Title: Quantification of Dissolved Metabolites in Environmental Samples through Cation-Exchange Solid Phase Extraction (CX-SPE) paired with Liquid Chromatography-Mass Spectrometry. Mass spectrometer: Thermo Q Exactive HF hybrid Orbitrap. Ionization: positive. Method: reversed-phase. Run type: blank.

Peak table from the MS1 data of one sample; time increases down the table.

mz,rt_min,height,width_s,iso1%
255.211,11.02,2.9e5,3,22
231.625,11.02,2.7e5,3,32
251.131,11.02,1.1e5,2,28
211.112,11.02,9.7e4,3,-
301.217,11.02,8.3e4,4,-
188.109,11.02,6.0e4,3,-
325.238,11.02,8.2e4,5,-
496.306,11.03,6.9e4,8,-
393.305,11.03,1.7e5,4,28
330.337,11.03,1.3e5,4,35
124.041,11.03,1.1e5,6,-
317.212,11.03,9.9e4,392,-
122.539,11.03,6.1e4,4,-
102.092,11.04,1.6e5,8,-
188.564,11.05,3.2e5,12,-
124.041,11.05,1.1e5,7,-
414.304,11.05,9.2e4,9,-
181.015,11.05,6.9e4,9,-
209.077,11.06,1.3e5,98,-
540.333,11.07,5.2e4,6,-
95.050,11.08,1.9e5,12,-
101.980,11.09,7.7e4,7,-
102.302,11.10,5.4e4,11,-
101.768,11.10,5.3e4,11,-
222.981,11.10,6.0e4,6,-
181.014,11.11,8.0e4,2,-
122.556,11.11,6.8e4,11,-
102.028,11.12,1.2e5,8,-
122.539,11.12,6.5e4,4,-
319.191,11.12,6.4e4,3,-
255.232,11.12,6.3e4,5,-
326.285,11.12,6.1e4,36,-
452.280,11.13,1.9e5,7,35
102.092,11.13,1.4e5,3,-
408.254,11.13,3.5e5,7,28
436.285,11.14,5.2e4,5,-
307.294,11.15,1.6e5,9,-
102.041,11.16,1.3e5,19,-
181.015,11.16,6.5e4,5,-
102.092,11.16,1.5e5,4,-
168.010,11.16,9.6e4,297,-
212.032,11.16,9.4e4,323,-
314.285,11.17,5.3e4,28,-
95.050,11.19,1.7e5,2,-
300.262,11.19,6.7e4,6,-
364.228,11.20,2.1e5,3,35
124.041,11.20,9.9e4,5,-
230.646,11.21,5.1e4,7,-
299.258,11.22,3.1e5,7,-
414.304,11.22,1.1e5,5,26
301.216,11.23,2.2e5,4,19
215.090,11.23,1.2e5,17,-
496.421,11.24,1.0e5,4,-
452.395,11.27,1.9e5,3,28
430.281,11.27,7.4e4,3,-
102.092,11.28,1.5e5,5,-
124.041,11.28,1.2e5,6,-
338.285,11.28,5.4e4,40,-
91.030,11.29,1.4e5,22,-
408.369,11.30,2.3e5,4,26
109.023,11.31,3.2e5,378,-
395.241,11.31,1.5e5,6,-
391.342,11.31,5.9e4,3,-
418.317,11.31,5.7e4,4,-
247.133,11.31,1.3e5,7,-
94.546,11.32,1.4e5,6,-
122.556,11.32,7.0e4,9,-
369.298,11.32,6.6e4,3,-
364.342,11.33,1.9e5,4,26
348.290,11.34,1.4e5,3,32
165.068,11.34,1.3e5,349,-
199.014,11.34,5.9e4,366,-
320.259,11.35,1.1e5,3,23
305.248,11.35,6.5e4,5,-
327.253,11.35,3.4e5,5,21
263.237,11.35,6.0e4,7,-
403.233,11.37,2.1e5,3,22
95.050,11.37,1.7e5,13,-
448.291,11.37,8.4e4,3,-
425.215,11.38,9.1e4,3,-
209.043,11.39,2.9e5,392,-
340.264,11.39,2.2e5,3,26
91.030,11.39,1.3e5,2,-
122.539,11.39,6.5e4,15,-
102.028,11.39,1.1e5,14,-
181.048,11.41,1.9e5,332,-
124.041,11.42,1.1e5,9,-
257.227,11.43,1.3e5,3,-
253.146,11.43,6.8e4,5,40
232.633,11.44,6.0e4,3,-
102.092,11.44,1.4e5,1,-
281.248,11.44,6.9e4,19,-
222.980,11.45,6.0e4,32,-
246.659,11.46,3.5e5,3,35
226.146,11.46,2.4e5,3,27
331.285,11.46,1.3e5,3,-
124.042,11.46,1.3e5,3,-
415.237,11.46,7.8e4,3,-
313.274,11.46,5.6e4,3,-
336.326,11.46,5.5e4,4,-
101.768,11.46,5.5e4,9,-
102.302,11.47,5.4e4,18,-
94.546,11.47,1.4e5,6,-
125.046,11.47,6.5e4,16,-
95.050,11.49,1.5e5,4,-
466.411,11.49,6.6e4,4,-
140.015,11.50,1.1e5,323,-
122.556,11.50,7.4e4,8,-
188.564,11.51,2.8e5,18,-
124.041,11.51,9.8e4,4,-
212.120,11.51,5.4e4,9,-
91.030,11.52,1.7e5,9,-
102.092,11.52,1.6e5,3,-
102.088,11.52,5.4e4,6,-
215.090,11.53,1.2e5,39,-
280.264,11.53,8.2e4,4,-
101.980,11.53,6.2e4,6,-
114.017,11.54,3.2e5,376,-
386.125,11.55,5.5e4,4,-
124.041,11.57,1.1e5,4,-
94.546,11.58,1.5e5,4,-
95.050,11.59,1.6e5,6,-
336.326,11.60,1.4e5,3,-
278.910,11.60,1.0e5,319,-
91.030,11.60,1.6e5,6,-
285.222,11.61,2.7e5,7,26
103.033,11.61,2.0e5,1,-
188.564,11.62,2.8e5,8,-
122.538,11.62,5.7e4,4,-
169.009,11.63,9.2e4,291,-
222.982,11.63,5.7e4,8,-
102.027,11.64,1.0e5,8,-
124.041,11.65,1.0e5,7,-
270.279,11.66,2.9e5,3,17
102.092,11.68,1.4e5,4,-
94.546,11.68,1.3e5,9,-
282.279,11.68,6.9e4,5,-
101.768,11.69,5.7e4,4,-
102.302,11.69,5.4e4,6,-
95.050,11.70,1.6e5,9,-
476.280,11.70,8.5e4,8,-
101.980,11.70,5.1e4,5,-
286.942,11.70,2.3e5,388,-
305.248,11.70,1.6e5,4,20
296.971,11.71,3.3e5,385,-
102.027,11.71,9.6e4,4,-
122.538,11.71,5.8e4,4,-
123.551,11.72,1.4e5,305,-
124.042,11.72,9.9e4,3,-
188.564,11.74,2.8e5,15,-
102.092,11.74,1.4e5,5,-
94.546,11.74,1.3e5,6,-
288.939,11.74,8.3e4,296,-
102.041,11.75,1.3e5,10,-
122.556,11.75,8.0e4,9,-
340.300,11.75,5.9e4,35,-
213.011,11.75,6.2e4,191,-
485.113,11.76,1.6e5,3,35
445.121,11.76,9.9e4,3,40
480.158,11.76,3.4e5,3,35
463.131,11.76,3.0e5,3,29
223.064,11.76,9.8e4,3,-
508.189,11.76,9.6e4,3,37
371.102,11.76,8.7e4,3,-
297.083,11.77,7.3e4,3,-
184.038,11.78,7.8e4,236,-
94.546,11.80,1.4e5,4,-
265.253,11.80,1.0e5,4,26
101.980,11.80,6.1e4,8,-
420.290,11.81,9.8e4,3,27
124.041,11.81,1.0e5,6,-
95.050,11.82,1.4e5,4,-
102.027,11.82,8.6e4,2,-
358.368,11.84,5.3e4,3,-
222.981,11.85,5.5e4,6,-
94.546,11.86,1.4e5,6,-
102.028,11.86,1.3e5,12,-
122.539,11.86,7.8e4,15,-
122.556,11.86,6.7e4,5,-
171.138,11.87,2.5e5,3,10
102.092,11.87,1.5e5,6,-
102.088,11.87,5.2e4,8,-
403.306,11.87,2.0e5,3,19
448.364,11.87,1.4e5,3,31
102.041,11.88,1.0e5,6,-
124.041,11.89,9.8e4,9,-
282.279,11.91,3.6e5,4,19
94.546,11.92,1.3e5,4,-
95.050,11.93,1.3e5,5,-
270.279,11.93,1.3e5,5,26
181.015,11.93,8.6e4,39,-
352.321,11.94,1.7e5,4,-
181.015,11.95,7.9e4,4,-
123.545,11.95,1.8e5,344,-
326.306,11.96,9.3e4,3,-
377.248,11.98,1.8e5,3,23
382.227,11.98,6.1e4,3,-
222.983,11.98,5.7e4,5,-
95.050,11.99,1.4e5,9,-
102.092,11.99,1.4e5,8,-
124.041,11.99,9.6e4,6,-
94.546,11.99,1.5e5,9,-
353.121,12.00,8.0e4,4,-
423.244,12.01,7.3e4,3,-
188.564,12.02,2.1e5,4,-
451.275,12.03,1.6e5,5,38
317.940,12.04,5.9e4,102,-
122.538,12.05,5.4e4,2,-
102.028,12.06,9.1e4,2,-
94.547,12.06,8.5e4,5,-
354.316,12.07,5.6e4,33,-
356.316,12.08,1.2e5,3,-
310.311,12.08,9.3e4,13,-
240.162,12.09,3.6e5,3,28
359.316,12.09,1.7e5,3,25
443.269,12.10,1.0e5,3,39
367.246,12.10,9.2e4,3,-
341.305,12.10,5.5e4,5,-
95.050,12.10,1.3e5,3,-
124.041,12.10,1.0e5,10,-
480.100,12.10,5.2e4,10,-
102.092,12.12,1.3e5,4,-
102.027,12.13,1.2e5,4,-
122.538,12.13,7.7e4,5,-
479.096,12.14,1.6e5,9,-
188.564,12.14,2.0e5,3,-
94.546,12.16,1.6e5,7,-
308.295,12.18,1.1e5,5,29
336.326,12.19,5.4e4,6,-
354.337,12.20,1.3e5,7,35
181.015,12.20,8.5e4,12,-
527.403,12.20,5.5e4,2,-
188.564,12.20,2.1e5,4,-
377.229,12.20,5.8e4,3,-
288.039,12.21,7.7e4,286,-
520.312,12.22,7.1e4,6,-
505.390,12.22,5.4e4,3,78
124.042,12.23,9.5e4,3,-
384.326,12.23,9.4e4,3,-
380.295,12.23,5.6e4,3,-
94.546,12.23,1.2e5,4,-
211.985,12.23,6.7e4,123,-
271.275,12.24,2.7e5,3,19
427.369,12.24,1.4e5,3,32
263.612,12.24,1.2e5,2,25
102.027,12.24,9.8e4,6,-
505.322,12.24,9.0e4,3,34
481.416,12.24,6.1e4,3,-
122.538,12.24,6.1e4,3,-
483.377,12.24,6.0e4,3,62
272.173,12.24,5.4e4,2,-
423.244,12.25,1.1e5,3,44
428.199,12.25,7.6e4,3,34
445.319,12.25,6.9e4,3,-
109.522,12.26,1.3e5,196,-
480.100,12.27,7.9e4,5,-
222.982,12.28,5.8e4,11,-
479.096,12.29,2.2e5,5,-
122.556,12.29,6.8e4,24,-
95.050,12.30,1.3e5,13,-
102.041,12.31,1.1e5,44,-
209.077,12.31,1.2e5,53,-
91.030,12.32,1.7e5,38,-
188.564,12.33,2.7e5,6,-
95.050,12.37,1.4e5,6,-
215.090,12.37,1.3e5,79,-
225.030,12.38,2.1e5,434,-
188.564,12.40,2.7e5,10,-
222.982,12.42,5.4e4,5,-
193.974,12.43,8.8e4,344,-
95.050,12.44,1.1e5,1,-
368.332,12.44,5.2e4,34,-
124.041,12.46,9.4e4,12,-
123.547,12.46,5.4e4,12,-
94.546,12.46,1.3e5,17,-
111.522,12.46,5.1e4,5,-
181.015,12.47,1.0e5,17,-
91.030,12.48,1.6e5,11,-
462.343,12.49,9.4e4,3,39
334.311,12.49,8.4e4,6,-
222.982,12.49,5.7e4,15,-
95.050,12.50,1.2e5,4,-
467.299,12.50,5.9e4,5,-
554.177,12.50,3.6e5,3,41
371.102,12.50,1.0e5,3,-
596.474,12.50,5.6e4,3,-
115.016,12.51,2.0e5,353,-
102.092,12.52,1.4e5,5,-
236.172,12.52,9.9e4,3,-
181.014,12.52,9.2e4,2,-
94.546,12.53,1.3e5,9,-
188.564,12.54,2.3e5,11,-
324.843,12.54,5.4e4,56,-
126.542,12.55,7.0e4,24,-
102.027,12.57,1.0e5,8,-
552.448,12.57,9.1e4,3,-
122.539,12.57,6.6e4,9,-
405.279,12.57,1.5e5,3,24
114.559,12.57,1.2e5,129,-
209.154,12.57,1.1e5,4,-
93.041,12.57,6.6e4,26,-
173.133,12.57,6.1e4,3,-
226.180,12.58,3.0e5,3,13
431.385,12.58,2.2e5,3,31
408.309,12.58,1.1e5,3,-
229.199,12.58,7.0e4,4,-
410.258,12.58,5.4e4,3,-
250.178,12.58,6.6e4,5,-
298.311,12.59,1.5e5,4,23
508.422,12.62,1.6e5,3,29
95.050,12.63,1.2e5,19,-
102.028,12.63,9.2e4,4,-
476.322,12.63,8.1e4,3,-
94.547,12.63,7.6e4,6,-
94.546,12.65,1.2e5,8,-
181.014,12.65,1.1e5,7,-
324.326,12.65,7.9e4,7,33
102.027,12.65,7.5e4,3,-
297.279,12.65,6.9e4,3,-
111.522,12.65,5.9e4,4,-
91.030,12.67,1.7e5,12,-
390.322,12.67,1.1e5,3,25
283.263,12.67,9.6e4,4,-
373.295,12.67,5.4e4,3,-
102.092,12.68,1.3e5,4,-
244.191,12.69,3.8e5,3,14
464.395,12.69,2.6e5,3,33
431.385,12.69,2.4e5,3,24
384.347,12.69,1.5e5,3,27
408.309,12.69,1.2e5,3,26
198.185,12.69,8.9e4,3,-
211.169,12.69,5.2e4,4,-
191.143,12.69,5.1e4,4,-
226.180,12.70,3.0e5,3,15
209.154,12.70,1.4e5,3,-
102.028,12.70,9.1e4,4,-
173.133,12.70,7.6e4,3,-
193.159,12.70,5.5e4,3,-
188.564,12.71,1.9e5,18,-
122.539,12.71,6.1e4,3,-
102.092,12.72,1.3e5,2,-
410.363,12.72,1.0e5,3,27
326.378,12.73,1.1e5,10,-
122.556,12.76,5.9e4,4,-
102.092,12.76,1.4e5,2,-
534.437,12.77,7.0e4,3,32
420.369,12.77,2.3e5,3,26
324.326,12.79,7.4e4,5,-
94.546,12.82,1.1e5,8,-
102.027,12.83,1.0e5,4,-
490.411,12.84,1.5e5,3,31
378.222,12.84,1.2e5,4,30
102.088,12.85,5.1e4,8,-
386.342,12.86,3.1e5,5,28
101.980,12.86,7.2e4,5,-
102.092,12.87,1.2e5,2,-
124.043,12.87,7.2e4,3,-
326.342,12.87,5.4e4,3,-
91.030,12.87,1.8e5,5,-
326.378,12.88,1.6e5,4,-
181.015,12.89,1.1e5,15,-
371.316,12.89,9.0e4,3,-
111.522,12.89,6.1e4,2,-
101.980,12.90,6.1e4,5,-
421.293,12.90,2.9e5,4,23
416.338,12.90,1.1e5,4,38
102.027,12.90,8.4e4,4,-
399.311,12.91,5.2e4,5,-
91.030,12.92,1.6e5,4,-
446.385,12.92,1.7e5,3,26
102.041,12.92,1.1e5,16,-
122.538,12.92,5.6e4,6,-
102.092,12.93,1.4e5,3,-
222.983,12.93,5.4e4,25,-
104.037,12.94,7.3e4,266,-
91.030,12.99,1.5e5,3,-
108.023,13.00,5.1e4,23,-
102.027,13.02,7.7e4,2,-
122.538,13.02,5.2e4,3,-
527.306,13.03,8.4e4,3,48
510.280,13.03,3.0e5,3,40
555.338,13.04,1.1e5,3,-
130.533,13.04,2.5e5,254,-
224.012,13.04,1.3e5,333,-
222.983,13.04,7.1e4,2,-
143.562,13.04,6.1e4,8,-
143.061,13.05,3.7e5,290,-
111.541,13.05,2.6e5,11,-
113.036,13.05,8.4e4,5,-
465.269,13.05,8.1e4,3,-
205.017,13.05,2.0e5,205,-
383.400,13.05,1.8e5,4,31
463.321,13.05,1.5e5,3,31
360.324,13.05,1.4e5,3,-
237.661,13.05,1.1e5,4,36
453.292,13.05,6.9e4,3,43
270.701,13.05,5.6e4,2,-
104.107,13.05,5.2e4,59,-
102.092,13.06,1.5e5,10,-
242.199,13.06,6.6e4,4,-
